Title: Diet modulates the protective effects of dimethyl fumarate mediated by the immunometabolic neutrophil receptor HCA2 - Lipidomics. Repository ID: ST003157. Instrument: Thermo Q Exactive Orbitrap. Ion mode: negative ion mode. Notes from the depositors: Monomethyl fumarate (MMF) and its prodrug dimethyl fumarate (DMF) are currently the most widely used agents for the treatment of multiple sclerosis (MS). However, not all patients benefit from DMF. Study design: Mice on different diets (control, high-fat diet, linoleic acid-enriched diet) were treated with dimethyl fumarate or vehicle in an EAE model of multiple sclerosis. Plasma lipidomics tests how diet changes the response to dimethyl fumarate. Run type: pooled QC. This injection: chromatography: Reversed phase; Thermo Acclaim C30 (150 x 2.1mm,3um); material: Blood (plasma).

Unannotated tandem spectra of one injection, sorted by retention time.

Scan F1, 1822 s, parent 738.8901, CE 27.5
{"Mz": [91.9735, 137.0130, 315.1422, 398.4564, 502.4403, 611.6147, 698.0974],
 "ab": [100, 29, 31, 35, 33, 35, 40]}

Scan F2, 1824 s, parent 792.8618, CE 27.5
{"Mz": [91.9754, 112.9873, 200.8609, 248.9603, 258.2167, 287.0545, 407.8759, 418.2983, 549.3944, 555.6851],
 "ab": [100, 61, 23, 75, 24, 27, 23, 23, 26, 28]}

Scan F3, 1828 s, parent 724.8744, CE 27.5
{"Mz": [51.0483, 57.0874, 91.9756, 112.9869, 180.9743, 248.9612, 283.3304, 514.9915, 614.1807, 654.9461],
 "ab": [22, 20, 100, 49, 35, 44, 25, 31, 31, 28]}

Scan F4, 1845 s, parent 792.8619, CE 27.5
{"Mz": [66.9470, 91.9720, 91.9775, 112.9873, 180.8706, 455.2433, 494.7987, 507.7679, 510.5964, 554.1224, 667.8213, 677.4810],
 "ab": [32, 75, 71, 100, 36, 49, 37, 40, 36, 36, 40, 40]}

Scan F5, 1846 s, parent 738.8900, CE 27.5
{"Mz": [69.9275, 91.9720, 91.9776, 112.9870, 129.9922, 464.0554],
 "ab": [40, 100, 85, 65, 43, 53]}

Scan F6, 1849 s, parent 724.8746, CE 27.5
{"Mz": [91.9729, 91.9784, 112.9874, 128.9091, 132.1742, 248.9611, 296.1244, 354.4372, 463.7524, 670.2186],
 "ab": [86, 100, 97, 54, 46, 68, 52, 47, 53, 55]}

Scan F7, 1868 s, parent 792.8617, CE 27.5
{"Mz": [73.0860, 81.0438, 91.9736, 101.1092, 112.9876, 248.9598],
 "ab": [26, 27, 100, 24, 62, 58]}

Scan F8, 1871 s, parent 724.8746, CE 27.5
{"Mz": [91.9725, 91.9787, 112.9871, 180.9749, 248.9619, 639.6426],
 "ab": [100, 83, 94, 45, 89, 50]}

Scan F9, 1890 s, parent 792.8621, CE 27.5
{"Mz": [89.0198, 91.9765, 112.9873, 138.8830, 248.9617, 507.1339],
 "ab": [25, 97, 77, 24, 100, 31]}

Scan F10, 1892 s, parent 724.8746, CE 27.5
{"Mz": [58.4303, 60.3540, 68.4905, 84.6752, 91.9754, 112.9875, 155.2680, 209.5604],
 "ab": [24, 24, 27, 30, 100, 44, 36, 29]}

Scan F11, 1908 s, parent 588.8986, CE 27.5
{"Mz": [53.0132, 57.0059, 57.9647, 91.9707, 91.9759, 112.9876, 248.9613, 265.0133, 323.3650, 392.8956],
 "ab": [21, 21, 21, 25, 100, 76, 42, 25, 26, 25]}

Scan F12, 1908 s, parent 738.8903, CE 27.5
{"Mz": [74.9275, 91.9733, 107.9208, 112.9878, 505.8281],
 "ab": [36, 100, 33, 40, 46]}
